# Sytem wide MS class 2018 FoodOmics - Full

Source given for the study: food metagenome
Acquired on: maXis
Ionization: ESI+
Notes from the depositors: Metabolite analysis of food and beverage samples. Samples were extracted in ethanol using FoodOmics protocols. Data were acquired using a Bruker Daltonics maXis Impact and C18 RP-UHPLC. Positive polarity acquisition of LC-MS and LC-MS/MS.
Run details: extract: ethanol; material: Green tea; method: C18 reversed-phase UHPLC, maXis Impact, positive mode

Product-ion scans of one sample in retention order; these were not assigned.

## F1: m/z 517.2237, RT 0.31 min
strong (>30%): 175.107 158.081
medium (5-30%): 176.112 130.050 129.102
weak (<5%): 159.083 84.044

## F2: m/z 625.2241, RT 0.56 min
strong (>30%): 622.029
medium (5-30%): 623.032 558.016 540.006
weak (<5%): 477.988 475.994 455.988 413.978 393.972

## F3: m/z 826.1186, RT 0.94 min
strong (>30%): 622.028
medium (5-30%): 623.031 205.093 188.070
weak (<5%): 644.020 624.029 206.101 189.075 146.059

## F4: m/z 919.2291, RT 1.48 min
strong (>30%): 307.081 139.038
medium (5-30%): 308.084 289.070 181.049 169.049 151.039 140.041
weak (<5%): 309.085 163.038

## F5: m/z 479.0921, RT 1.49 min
strong (>30%): 139.039
medium (5-30%): 393.049 381.049 364.042 363.038 345.030 261.027 243.017 225.008 163.039 140.042
weak (<5%): 382.053 375.038 337.026 335.059 319.050 307.083 255.017 239.021 237.012 206.996 181.049

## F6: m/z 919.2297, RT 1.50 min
strong (>30%): 307.081 139.038
medium (5-30%): 308.084 289.070 181.049 169.049 151.039 140.042
weak (<5%): 309.087 163.038

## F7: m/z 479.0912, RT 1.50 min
strong (>30%): 139.039
medium (5-30%): 393.049 381.050 375.034 364.040 363.038 345.028 337.021 261.027 243.016 225.008 181.050 163.038 140.042
weak (<5%): 382.055 327.022 319.018 260.045 231.018 216.998 213.008 206.995

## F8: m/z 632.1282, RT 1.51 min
strong (>30%): 329.062 307.081 139.038
medium (5-30%): 531.080 393.051 381.049 363.039 335.058 330.064 326.052 308.084 289.071 181.049 169.048 151.039 140.043
weak (<5%): 513.068 375.037 364.045 347.072 345.029 163.038

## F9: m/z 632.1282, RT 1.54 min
strong (>30%): 329.063 307.081 139.038
medium (5-30%): 364.044 363.041 347.078 344.065 335.065 330.064 181.050 169.048 151.040
weak (<5%): 393.058 381.046 375.032 326.054 308.085 289.073 163.039 140.041

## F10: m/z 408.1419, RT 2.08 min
strong (>30%): 320.107 241.077 232.072 217.069
medium (5-30%): 287.065 273.049 269.054 235.080 223.068 214.059 210.074 204.063 195.087 195.058 194.081 187.044 175.051 166.045 149.085 144.035 138.064
weak (<5%): 237.029

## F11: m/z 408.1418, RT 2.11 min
strong (>30%): 320.105 241.076 232.072 217.069
medium (5-30%): 287.066 273.050 269.055 235.079 223.067 214.059 210.076 204.061 201.071 195.087 195.061 194.079 175.051 166.045 153.041 149.082 144.036 138.065

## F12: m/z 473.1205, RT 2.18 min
strong (>30%): 315.061 297.050 84.960
medium (5-30%): 316.065 298.050 279.040 195.087 163.038 120.983 102.969
weak (<5%): 137.061

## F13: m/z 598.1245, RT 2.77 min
strong (>30%): 483.054 465.050 449.083 431.077 409.093 313.066 311.054 287.055 257.046 139.038
medium (5-30%): 279.031 269.047 247.060 217.050 163.037 127.036

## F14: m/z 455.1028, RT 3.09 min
strong (>30%): 139.038
medium (5-30%): 365.061 272.061 271.061 245.038 244.068 243.065 233.044 221.046 205.048 181.048 179.032 165.019 163.038 153.016 151.035 149.023 147.047 140.042

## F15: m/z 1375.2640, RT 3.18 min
strong (>30%): 459.092 289.071 139.039
medium (5-30%): 460.096 307.081 290.074 153.018 151.039 140.042

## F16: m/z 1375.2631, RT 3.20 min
strong (>30%): 459.093 289.070 139.038
medium (5-30%): 460.096 307.081 290.073 153.018 151.039 140.042
weak (<5%): 461.099

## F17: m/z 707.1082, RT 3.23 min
strong (>30%): 289.069 139.038
medium (5-30%): 686.069 685.074 667.065 516.055 515.050 497.035 389.022 383.025 381.046 377.017 363.039 346.031 345.027 327.015 290.068 205.049 163.039 153.018 151.037 140.043

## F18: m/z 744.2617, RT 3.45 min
strong (>30%): 262.109 250.107 205.049
medium (5-30%): 571.160 570.158 409.091 401.145 400.139 355.080 327.083 289.068 287.050 263.108 251.102 177.053 163.038 153.018 139.039 127.039
weak (<5%): 189.054

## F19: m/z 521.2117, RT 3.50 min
strong (>30%): 179.070
medium (5-30%): 348.112 347.113 329.099 181.049 180.074 175.109 163.038 158.080 139.038
weak (<5%): 209.152 191.074 189.092 177.058 176.110 163.071 151.039 140.041 137.060 130.049 84.044

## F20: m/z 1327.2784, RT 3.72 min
strong (>30%): 123.044
medium (5-30%): 444.100 443.095 291.086 274.078 273.075 153.018 151.038 139.038 124.047
weak (<5%): 292.092 165.054 152.042

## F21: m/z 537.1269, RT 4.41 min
strong (>30%): 377.017 147.044
medium (5-30%): 464.096 419.030 398.079 396.030 395.030 378.023 365.058 359.003 347.063 341.067 329.054 323.054 322.082 304.053 303.048 177.011 148.048 137.062 119.047
weak (<5%): 389.073

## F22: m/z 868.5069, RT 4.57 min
strong (>30%): 868.505 309.098 287.055 147.043
medium (5-30%): 310.104 291.083 288.058 165.051 129.055
weak (<5%): 279.087 261.073 253.198 177.056 148.048 139.037 85.028

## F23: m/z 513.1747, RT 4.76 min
strong (>30%): 139.038
medium (5-30%): 290.074 289.070 205.049 179.073 177.050 163.040 151.037 140.042 133.100
weak (<5%): 511.254

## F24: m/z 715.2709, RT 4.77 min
strong (>30%): 221.116 139.037
medium (5-30%): 541.171 389.162 371.148 319.082 301.070 233.120 222.120 175.106 165.055 163.038 158.081 153.017 151.038 147.043 140.039
weak (<5%): 622.024 221.078 137.060

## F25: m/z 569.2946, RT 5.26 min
strong (>30%): 569.293
medium (5-30%): 567.349 567.292
weak (<5%): 445.202

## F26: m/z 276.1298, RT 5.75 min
strong (>30%): 274.274
medium (5-30%): 256.262 230.248 137.059 106.085
weak (<5%): 88.076

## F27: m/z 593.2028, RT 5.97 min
strong (>30%): 153.018 139.038
medium (5-30%): 591.319 441.193 424.191 423.178 319.088 285.146 273.147 217.085 205.087 181.049 163.040 151.039 140.041 135.114 109.100
weak (<5%): 389.189 191.073

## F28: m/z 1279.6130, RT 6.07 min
strong (>30%): 437.342 419.330 408.336 407.331 389.321 163.060
medium (5-30%): 585.390 567.388 497.356 467.354 455.349 450.345 449.339 438.346 425.343 420.335 305.085 229.160 159.029 147.067 141.019 131.049

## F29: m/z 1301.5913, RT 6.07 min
strong (>30%): 1301.592 685.411 639.173 343.065
medium (5-30%): 687.417 686.410 641.181 640.181 319.101 299.072 184.071
weak (<5%): 419.331

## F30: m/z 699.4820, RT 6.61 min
strong (>30%): 361.234
medium (5-30%): 362.238 359.221
weak (<5%): 673.150 539.327 363.243 360.223 193.122 184.071
